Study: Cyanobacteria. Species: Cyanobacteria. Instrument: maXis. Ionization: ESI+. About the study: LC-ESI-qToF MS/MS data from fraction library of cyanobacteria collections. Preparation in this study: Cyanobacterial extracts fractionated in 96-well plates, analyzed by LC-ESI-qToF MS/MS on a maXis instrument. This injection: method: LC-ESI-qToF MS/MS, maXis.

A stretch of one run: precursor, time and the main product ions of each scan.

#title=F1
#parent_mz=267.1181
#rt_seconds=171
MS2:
267.121/100
265.142/12
209.077/9
265.100/7
251.202/5
208.120/5
210.085/5
233.111/4
171.088/4
178.097/4
178.028/4
203.102/4
249.178/4
235.094/4
233.184/4
208.151/4
105.072/3
155.105/3
186.950/3
193.016/3
247.154/3
172.112/3
END

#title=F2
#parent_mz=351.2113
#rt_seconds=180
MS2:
351.215/100
349.195/37
169.084/19
136.974/18
313.177/16
278.074/16
134.059/13
183.064/13
244.107/12
305.062/12
187.110/12
233.118/12
110.064/11
144.093/11
333.193/11
168.961/11
318.189/11
247.132/11
97.026/11
163.110/11
139.076/10
174.057/10
END

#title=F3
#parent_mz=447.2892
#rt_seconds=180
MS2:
447.291/100
240.083/16
147.087/12
259.114/11
329.147/11
341.248/10
427.177/10
386.152/10
240.117/10
433.251/9
263.122/9
383.124/9
265.060/9
293.133/9
369.110/9
278.133/8
317.169/8
349.173/8
274.110/8
287.023/8
319.064/8
323.107/8
END

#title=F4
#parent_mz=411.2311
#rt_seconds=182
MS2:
411.234/100
409.220/45
365.191/22
152.083/12
396.198/11
170.111/10
235.139/10
276.177/10
277.043/10
395.189/10
375.217/9
123.044/9
198.125/9
197.177/9
363.183/9
199.154/9
127.147/8
163.112/8
171.083/8
211.118/8
241.098/8
307.158/8
END

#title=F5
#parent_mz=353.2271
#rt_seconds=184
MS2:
353.228/100
351.212/31
197.098/14
241.156/13
289.188/12
249.179/12
315.192/11
164.118/10
199.137/9
301.063/9
223.099/9
242.016/9
275.127/9
205.122/9
165.073/9
150.096/9
204.118/9
277.063/8
123.083/8
257.143/8
183.053/8
255.098/8
END

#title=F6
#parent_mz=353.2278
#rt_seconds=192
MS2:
353.231/100
351.213/51
317.215/5
299.200/4
315.192/4
195.070/4
351.073/3
336.168/3
333.195/3
319.227/3
159.125/3
125.097/3
275.138/3
208.206/3
124.074/3
161.099/3
263.066/3
289.093/3
162.100/3
351.168/3
203.081/2
279.030/2
END

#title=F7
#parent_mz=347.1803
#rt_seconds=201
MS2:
347.185/100
207.100/30
345.198/21
189.084/19
225.091/15
329.177/12
213.168/10
215.109/9
160.085/9
90.008/9
183.065/9
183.088/8
169.114/8
201.130/8
311.247/8
217.086/8
301.140/8
225.154/8
323.228/8
289.993/8
177.128/7
245.149/7
END

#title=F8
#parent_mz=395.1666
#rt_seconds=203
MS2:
395.170/100
393.223/18
237.144/15
233.113/10
271.139/8
305.162/8
202.132/8
127.039/8
262.150/8
183.080/8
205.131/8
366.179/8
167.090/7
205.085/7
225.043/7
325.062/7
175.114/7
232.931/7
259.938/7
371.130/7
161.106/7
195.172/7
END

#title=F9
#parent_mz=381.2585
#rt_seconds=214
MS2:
381.261/100
379.243/11
317.208/4
361.229/3
288.214/3
143.010/3
243.054/3
287.124/3
161.121/3
107.050/3
248.139/2
379.204/2
170.121/2
191.037/2
235.129/2
154.098/2
219.067/2
293.102/2
296.107/2
306.175/2
157.099/2
207.136/2
END

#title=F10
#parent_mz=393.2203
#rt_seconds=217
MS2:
393.223/100
391.207/42
306.184/30
259.144/16
347.184/14
307.181/11
223.138/10
277.132/10
385.218/10
262.143/10
346.979/9
331.189/9
209.151/9
247.097/9
271.145/9
362.223/9
317.194/8
138.069/8
187.122/8
137.096/8
259.205/8
279.083/8
END

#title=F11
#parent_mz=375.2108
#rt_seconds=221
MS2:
375.212/100
201.147/48
277.215/35
191.069/34
295.228/21
373.195/20
246.124/18
241.181/17
291.153/16
323.249/16
119.092/13
149.137/12
185.045/12
232.022/12
202.054/11
107.083/11
145.110/11
239.061/11
296.166/11
362.091/11
163.085/10
195.137/10
END

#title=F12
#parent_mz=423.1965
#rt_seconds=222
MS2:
423.198/100
343.220/21
211.064/10
261.102/8
175.905/8
341.214/7
337.235/7
321.207/6
420.212/6
177.137/6
141.007/6
158.068/6
139.107/6
183.099/5
211.098/5
303.175/5
421.223/5
109.106/5
345.177/5
403.155/5
159.138/5
237.172/5
END

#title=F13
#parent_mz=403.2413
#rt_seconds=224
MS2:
403.245/100
401.230/35
183.107/11
238.046/10
251.129/10
338.994/9
131.088/8
119.086/8
341.211/8
237.086/8
263.154/8
153.063/7
371.181/7
299.259/7
396.040/7
127.042/7
219.092/7
263.128/7
159.115/7
196.022/7
291.174/7
384.250/7
END

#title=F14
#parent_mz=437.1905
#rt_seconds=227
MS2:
437.194/100
435.273/7
279.100/7
357.204/6
391.196/6
291.120/6
341.122/6
212.085/6
235.215/6
147.118/5
317.133/5
236.082/5
300.113/5
375.209/5
315.205/5
198.102/5
307.203/5
313.241/5
384.227/5
404.246/5
406.145/5
211.072/5
END

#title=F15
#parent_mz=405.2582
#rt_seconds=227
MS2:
405.258/100
403.246/41
161.018/9
199.039/8
281.144/7
327.139/7
329.165/7
213.083/7
293.157/7
354.277/7
389.129/7
162.108/6
207.019/6
390.170/6
211.092/6
323.218/6
331.186/6
341.225/6
365.183/6
345.217/6
253.116/6
341.177/6
END

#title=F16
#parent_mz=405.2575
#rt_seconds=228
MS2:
405.262/100
403.244/19
402.228/7
185.121/7
177.055/6
329.183/6
270.054/6
389.223/6
347.146/6
160.093/5
306.245/5
357.156/5
307.119/5
257.050/5
317.141/5
221.050/5
335.192/5
360.880/5
END

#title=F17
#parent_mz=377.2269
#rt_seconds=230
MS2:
377.230/100
375.213/35
287.126/15
159.080/15
271.171/13
233.166/12
187.111/10
217.130/10
163.069/10
209.132/9
251.113/9
298.193/9
141.071/9
207.139/9
235.114/9
277.222/9
145.064/9
185.102/9
301.224/9
326.923/9
152.008/9
180.069/9
END

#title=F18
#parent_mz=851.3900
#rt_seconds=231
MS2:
437.192/100
438.198/31
172.146/10
439.201/9
291.035/8
438.247/8
263.098/8
459.244/8
265.100/7
516.165/7
285.159/6
717.723/6
588.110/6
594.899/6
388.168/6
420.891/6
375.205/6
379.185/6
441.264/6
440.783/6
498.282/6
635.243/6
END

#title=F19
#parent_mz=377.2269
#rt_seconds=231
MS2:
377.230/100
375.217/32
287.126/17
339.196/9
331.226/8
375.170/8
357.214/7
194.085/7
147.115/7
271.167/7
303.154/7
191.078/6
211.116/6
119.081/6
256.215/6
292.200/6
301.106/6
143.003/6
220.125/6
228.120/6
247.085/6
251.104/6
END

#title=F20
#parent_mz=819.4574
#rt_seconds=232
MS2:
437.192/100
405.262/47
438.195/43
401.231/12
331.157/10
315.198/10
418.320/10
439.195/10
463.252/9
464.066/9
347.090/9
394.695/9
517.988/9
612.227/8
299.761/8
303.119/8
373.188/7
688.064/7
181.091/7
417.161/7
313.100/7
409.222/7
END

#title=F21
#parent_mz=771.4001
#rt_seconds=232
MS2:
437.194/100
438.197/19
406.268/10
405.262/10
361.977/5
255.137/5
391.196/5
643.075/5
259.090/5
393.224/5
612.188/5
339.189/4
375.219/4
407.208/4
181.094/4
357.210/4
235.132/4
242.041/4
504.350/4
706.029/4
314.189/4
349.095/4
END

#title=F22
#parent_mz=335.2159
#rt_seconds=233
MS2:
335.221/100
319.230/21
317.214/17
333.205/15
145.100/13
304.165/13
283.210/12
233.152/12
315.190/12
207.100/11
177.169/11
289.220/11
247.170/11
299.196/11
161.095/9
140.148/9
197.138/9
303.162/9
273.188/9
158.108/8
221.782/8
201.165/7
END

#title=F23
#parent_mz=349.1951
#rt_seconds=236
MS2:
349.197/100
347.182/34
315.201/26
189.088/24
261.108/20
303.159/19
235.179/17
137.064/15
191.103/15
149.095/13
332.198/13
331.195/12
127.075/12
268.115/10
181.067/10
149.058/10
262.117/10
160.136/9
195.096/9
305.156/9
143.139/9
269.194/9
END

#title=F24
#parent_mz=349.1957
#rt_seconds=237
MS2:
349.199/100
261.115/28
347.179/21
262.117/18
129.074/17
263.125/15
303.157/10
233.117/9
261.151/8
98.978/8
221.112/8
133.102/8
136.977/7
123.043/7
127.051/6
165.086/6
194.090/6
252.904/6
333.215/6
101.111/6
178.905/6
231.147/6
END

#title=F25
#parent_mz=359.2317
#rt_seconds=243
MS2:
357.202/100
336.114/52
341.210/36
321.240/35
292.200/30
237.166/30
157.102/28
167.065/27
172.105/27
171.115/26
338.017/26
151.039/26
301.217/26
172.123/25
240.120/25
241.092/25
297.088/25
187.029/24
264.032/24
278.211/24
97.071/23
181.088/23
END

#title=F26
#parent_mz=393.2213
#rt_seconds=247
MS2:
393.224/100
250.152/24
391.207/19
303.120/18
199.074/18
249.146/17
357.204/13
347.182/12
329.176/11
377.163/9
376.225/9
231.103/9
287.162/8
313.181/8
233.111/8
306.178/8
235.099/8
205.086/7
224.141/7
305.133/7
207.135/7
316.114/7
END

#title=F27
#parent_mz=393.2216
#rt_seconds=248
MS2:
393.223/100
347.182/24
250.153/24
193.084/18
249.144/16
391.202/15
348.177/13
149.024/12
247.132/12
356.983/12
325.221/12
303.120/11
305.133/11
213.042/10
143.087/10
343.220/9
351.057/9
335.217/9
267.116/9
278.150/9
189.128/9
307.081/9
END

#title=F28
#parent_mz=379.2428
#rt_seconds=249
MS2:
379.246/100
377.227/30
321.247/15
239.177/14
359.219/13
275.201/12
95.084/10
258.079/10
331.193/9
143.082/9
337.184/8
121.105/8
144.090/8
166.041/8
119.085/8
145.102/8
165.014/8
229.073/8
281.145/8
227.069/7
228.117/7
115.052/7
END

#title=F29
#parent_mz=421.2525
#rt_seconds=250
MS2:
421.257/100
361.236/11
288.921/6
362.233/4
343.222/3
215.004/2
170.999/2
254.863/2
163.072/2
211.147/2
287.171/2
332.157/2
401.223/2
145.054/2
336.938/2
372.116/2
247.124/2
205.139/2
187.116/2
222.072/2
210.067/2
141.085/2
END

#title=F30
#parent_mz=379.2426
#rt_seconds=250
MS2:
379.247/100
377.230/21
275.200/16
177.125/12
133.097/12
303.225/11
321.238/10
117.068/10
192.177/8
159.118/8
135.089/8
313.177/8
107.085/8
131.085/7
145.105/7
128.064/7
128.150/7
181.099/7
217.162/7
359.215/7
123.127/7
139.109/6
END

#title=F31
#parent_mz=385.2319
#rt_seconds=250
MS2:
385.235/100
325.208/25
326.244/9
181.126/9
179.147/9
258.203/9
383.330/8
201.020/8
269.227/8
193.102/8
354.712/8
107.970/8
173.090/8
201.082/8
214.101/8
91.053/7
301.172/7
167.037/7
379.041/7
266.186/7
372.228/7
383.279/7
END

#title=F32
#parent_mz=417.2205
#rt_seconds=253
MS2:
417.224/100
245.116/76
285.145/54
219.098/33
275.200/31
331.151/31
246.120/29
179.062/28
149.094/25
321.241/25
322.249/24
415.248/22
319.231/20
361.229/19
399.211/17
414.479/16
153.092/15
193.091/15
415.216/15
303.235/14
344.094/14
356.119/14
END

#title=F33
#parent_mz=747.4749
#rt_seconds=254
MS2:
385.233/100
325.215/17
386.237/15
345.236/10
335.228/8
467.114/8
609.920/8
284.783/8
384.472/7
289.926/7
265.139/7
379.250/7
421.248/7
437.228/7
495.098/7
268.884/7
311.139/7
372.136/7
388.905/7
417.876/7
459.129/7
387.267/6
END

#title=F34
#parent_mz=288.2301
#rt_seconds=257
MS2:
288.233/100
117.069/18
286.316/14
173.133/9
220.938/9
149.052/6
174.141/6
229.075/6
269.222/6
147.079/5
199.061/5
244.178/5
119.088/5
220.110/5
204.951/5
168.090/4
202.186/4
143.084/4
216.137/4
241.215/4
122.041/4
235.207/4
END

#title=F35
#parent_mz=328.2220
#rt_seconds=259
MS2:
328.225/100
267.212/30
251.208/24
326.185/13
143.095/11
296.834/11
173.132/9
133.084/9
155.939/9
285.152/9
135.121/8
235.084/8
234.157/8
263.205/8
285.283/8
113.094/8
116.065/8
262.870/8
273.182/8
213.153/8
217.148/8
249.266/8
END

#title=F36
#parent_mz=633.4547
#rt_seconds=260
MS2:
328.223/100
329.229/49
331.193/34
328.273/19
326.187/18
351.208/17
464.290/12
122.011/11
133.073/11
163.039/10
195.131/10
316.068/10
291.086/9
277.146/9
330.227/9
376.930/9
170.098/9
206.081/9
328.007/9
178.102/9
309.110/8
249.138/8
END

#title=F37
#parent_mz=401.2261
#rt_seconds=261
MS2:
401.229/100
399.217/19
367.106/11
399.135/10
356.152/7
339.191/7
368.109/6
399.343/5
323.117/5
345.177/4
361.051/4
340.193/4
307.094/4
315.198/4
383.235/4
217.089/4
352.083/4
265.966/4
313.149/4
325.124/4
370.127/4
132.983/4
END

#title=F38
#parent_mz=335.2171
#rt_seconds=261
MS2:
333.201/100
115.052/12
147.990/12
293.101/12
141.076/11
234.109/10
177.158/10
189.126/10
243.141/10
107.084/9
230.134/9
203.113/9
147.113/9
170.919/9
172.097/9
258.290/9
316.192/9
124.048/9
163.070/9
272.222/9
282.196/8
317.210/8
END

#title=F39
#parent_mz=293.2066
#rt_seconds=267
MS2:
293.210/100
160.133/16
273.221/6
275.195/5
245.158/5
203.147/4
291.189/4
205.166/3
149.023/3
146.029/3
207.114/3
147.115/2
149.096/2
196.178/2
203.173/2
105.071/2
242.218/2
119.075/2
106.072/2
175.106/2
199.154/2
276.196/2
END

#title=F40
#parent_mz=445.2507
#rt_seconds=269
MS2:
445.257/100
385.237/21
399.143/12
387.190/9
443.243/8
379.243/7
401.253/7
407.377/7
286.161/7
301.214/7
215.103/6
281.152/6
417.154/6
321.136/6
237.154/6
373.162/6
443.300/6
243.949/6
367.225/6
383.218/6
387.150/6
411.254/6
END

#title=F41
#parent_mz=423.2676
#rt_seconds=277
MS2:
423.272/100
357.203/24
421.255/22
361.235/18
363.248/10
364.259/8
231.177/8
274.152/7
255.957/7
232.043/7
378.128/7
173.129/7
322.117/7
251.154/7
318.073/7
326.143/7
157.084/6
288.922/6
302.187/6
194.079/6
308.865/6
316.163/6
END

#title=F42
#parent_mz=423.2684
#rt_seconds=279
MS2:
423.270/100
357.206/21
421.251/17
363.250/13
421.207/10
148.080/7
188.100/7
215.065/7
245.115/7
383.108/7
247.087/7
359.210/7
259.096/6
347.212/6
405.231/6
333.165/6
362.238/6
185.097/6
205.077/6
207.004/6
361.247/6
295.197/6
END

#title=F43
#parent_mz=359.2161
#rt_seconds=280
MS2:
359.219/100
284.104/6
258.184/5
279.159/5
122.077/5
221.136/5
326.233/5
339.060/5
317.225/5
254.044/5
357.249/5
193.116/4
339.148/4
274.950/4
162.052/4
233.007/4
195.175/4
253.189/4
178.976/4
267.066/4
273.053/4
165.086/4
END

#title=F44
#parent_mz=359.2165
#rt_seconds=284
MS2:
359.218/100
357.198/17
112.085/7
288.924/7
233.072/7
262.209/7
303.164/7
317.215/7
151.112/6
244.101/6
263.903/6
217.084/6
137.059/6
302.153/6
269.893/5
357.258/5
121.098/5
199.216/5
317.091/5
311.160/5
159.118/5
315.195/5
END

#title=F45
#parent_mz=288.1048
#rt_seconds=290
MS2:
251.197/100
183.135/72
288.106/70
201.149/67
83.070/65
133.100/50
95.084/43
153.982/42
273.191/42
139.135/41
140.144/41
147.983/41
109.114/39
166.123/39
169.087/39
193.083/39
135.116/39
149.140/39
156.090/39
245.115/39
69.994/38
185.026/37
END

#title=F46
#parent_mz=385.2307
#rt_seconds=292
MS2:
309.203/100
310.209/25
235.127/12
325.208/8
291.130/8
219.140/8
383.223/7
227.084/6
234.130/6
105.070/6
307.163/6
383.283/6
148.099/6
157.016/6
239.093/6
371.230/6
300.202/6
311.205/6
356.194/6
327.204/5
342.229/5
244.110/5
END

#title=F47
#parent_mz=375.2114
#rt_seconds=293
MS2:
375.215/100
359.219/8
245.115/6
233.084/6
317.024/6
155.085/5
169.100/5
179.107/5
204.106/5
129.086/5
213.066/5
187.007/5
290.187/5
349.184/5
156.108/5
163.021/5
183.083/5
314.175/5
188.105/4
275.148/4
295.194/4
319.163/4
END

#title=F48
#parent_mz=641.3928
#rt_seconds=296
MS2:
355.184/100
333.203/43
356.195/25
377.229/16
639.387/16
205.078/16
334.207/15
358.206/13
268.143/13
375.217/12
335.214/12
270.152/11
331.251/11
334.238/11
245.159/10
332.864/10
343.179/10
237.092/10
159.095/10
376.216/10
203.033/9
291.123/9
END

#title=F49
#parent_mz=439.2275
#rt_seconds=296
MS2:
439.234/100
307.151/12
279.203/10
155.107/9
173.098/9
211.061/8
405.298/8
251.240/8
436.209/7
174.031/7
283.207/7
381.191/7
169.121/7
289.075/7
307.196/7
393.226/7
185.132/7
311.146/7
323.193/7
122.028/6
347.224/6
437.235/6
END

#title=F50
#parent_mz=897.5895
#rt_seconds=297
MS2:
611.381/100
229.073/37
325.170/36
211.063/33
307.156/32
612.382/25
343.177/21
308.168/14
331.180/13
344.198/11
323.156/10
257.107/9
313.172/8
479.269/8
617.394/8
478.231/8
616.353/8
615.355/7
613.399/7
119.031/7
325.203/6
188.074/6
END

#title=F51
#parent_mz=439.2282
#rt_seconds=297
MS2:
439.231/100
173.076/10
365.232/6
311.114/6
111.116/6
211.063/6
323.205/6
193.177/6
419.326/6
326.179/5
231.095/5
437.296/5
223.137/5
233.801/5
437.229/5
178.027/5
235.202/5
341.152/5
155.107/4
115.051/4
141.125/4
163.151/4
END

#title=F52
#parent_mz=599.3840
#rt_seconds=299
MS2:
291.194/100
309.202/34
310.206/32
313.175/27
315.192/22
333.201/21
292.196/17
334.204/15
207.099/12
316.192/10
293.197/9
314.178/8
275.204/7
149.094/7
311.208/7
331.166/6
335.217/6
336.230/5
155.106/5
208.100/4
150.097/4
49.985/4
END

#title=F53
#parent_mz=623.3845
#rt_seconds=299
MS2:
333.200/100
313.176/73
309.203/67
334.207/65
310.205/50
337.179/23
317.208/21
314.173/20
287.161/19
335.210/19
208.103/19
316.196/16
341.214/14
315.193/14
297.115/12
288.168/11
288.142/10
567.360/10
246.197/10
278.219/10
339.182/10
342.223/10
END

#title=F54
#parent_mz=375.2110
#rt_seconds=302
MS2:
375.215/100
193.122/8
274.212/7
373.204/7
357.149/6
157.092/6
209.051/6
243.073/6
237.758/5
163.139/5
197.141/5
355.185/5
305.136/5
227.057/5
228.150/5
257.194/5
318.205/5
133.114/5
335.181/5
293.198/4
334.231/4
155.107/4
END

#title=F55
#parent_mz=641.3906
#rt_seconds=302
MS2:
333.205/100
207.100/27
334.207/21
331.183/20
287.159/20
206.125/12
316.203/12
375.214/12
229.084/11
315.194/10
335.215/10
355.183/9
208.100/7
356.187/7
313.184/6
121.026/6
247.126/5
309.144/5
246.158/5
329.175/5
205.120/5
291.191/4
END

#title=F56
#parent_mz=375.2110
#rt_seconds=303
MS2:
359.290/100
373.398/74
130.103/72
231.141/72
373.199/72
221.130/70
213.055/64
175.193/63
315.206/63
273.174/59
297.141/59
105.090/58
219.078/58
274.281/58
326.163/58
143.107/56
167.108/56
173.173/56
189.203/56
357.281/56
373.234/56
95.107/54
END

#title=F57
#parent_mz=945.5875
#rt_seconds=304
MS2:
349.247/100
291.192/70
331.234/68
367.257/42
223.118/34
663.526/31
211.113/29
332.237/24
635.531/24
337.253/22
350.249/21
641.545/20
229.128/20
269.165/19
307.231/18
270.171/17
251.152/17
309.206/15
325.210/15
241.131/15
292.194/14
639.498/13
END

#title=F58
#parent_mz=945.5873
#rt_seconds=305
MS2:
349.246/100
331.232/82
229.130/40
211.112/37
367.259/36
251.155/34
291.190/32
503.376/30
223.115/30
350.251/27
504.387/25
309.214/25
269.167/23
247.141/22
313.242/22
641.535/22
337.251/21
639.498/20
287.181/20
325.241/20
307.224/19
395.267/18
END

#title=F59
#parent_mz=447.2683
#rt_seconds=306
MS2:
447.270/100
207.096/11
244.151/10
385.249/10
285.145/10
155.116/10
387.248/9
223.046/8
336.242/8
67.985/8
246.157/8
359.238/8
300.161/7
405.235/7
375.271/7
445.361/7
315.223/7
211.066/6
246.135/6
159.118/6
205.128/6
140.064/6
END

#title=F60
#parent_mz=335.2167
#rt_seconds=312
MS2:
335.220/100
333.204/17
291.194/16
204.112/15
207.098/10
247.131/9
248.129/6
113.060/5
273.188/5
245.115/4
206.126/4
258.282/4
333.146/3
135.079/3
246.123/3
292.241/3
200.152/3
177.126/2
232.932/2
274.198/2
319.223/2
287.162/2
END

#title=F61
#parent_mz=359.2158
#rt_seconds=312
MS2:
359.219/100
311.164/29
357.197/21
312.210/9
357.274/8
162.063/8
225.056/8
217.043/8
231.132/8
195.056/8
328.267/8
245.044/7
276.199/7
316.005/7
314.168/7
326.054/7
214.130/7
229.113/7
247.125/7
329.190/7
153.063/7
182.185/7
END

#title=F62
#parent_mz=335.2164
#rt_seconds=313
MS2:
335.220/100
247.134/22
333.208/16
245.115/16
291.199/13
273.184/10
135.076/9
248.134/8
204.112/8
319.232/8
156.108/7
173.093/6
229.116/6
141.070/6
161.064/6
181.124/6
258.300/6
297.205/6
97.028/6
113.062/5
161.097/5
167.096/5
END

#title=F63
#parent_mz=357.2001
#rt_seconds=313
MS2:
357.202/100
311.164/83
339.193/77
355.279/77
312.169/75
167.078/69
339.164/69
209.161/66
337.137/66
303.155/65
291.192/63
319.228/62
200.150/59
239.073/58
199.133/57
285.153/54
195.123/53
355.184/53
217.140/52
240.129/51
119.086/49
136.083/49
END
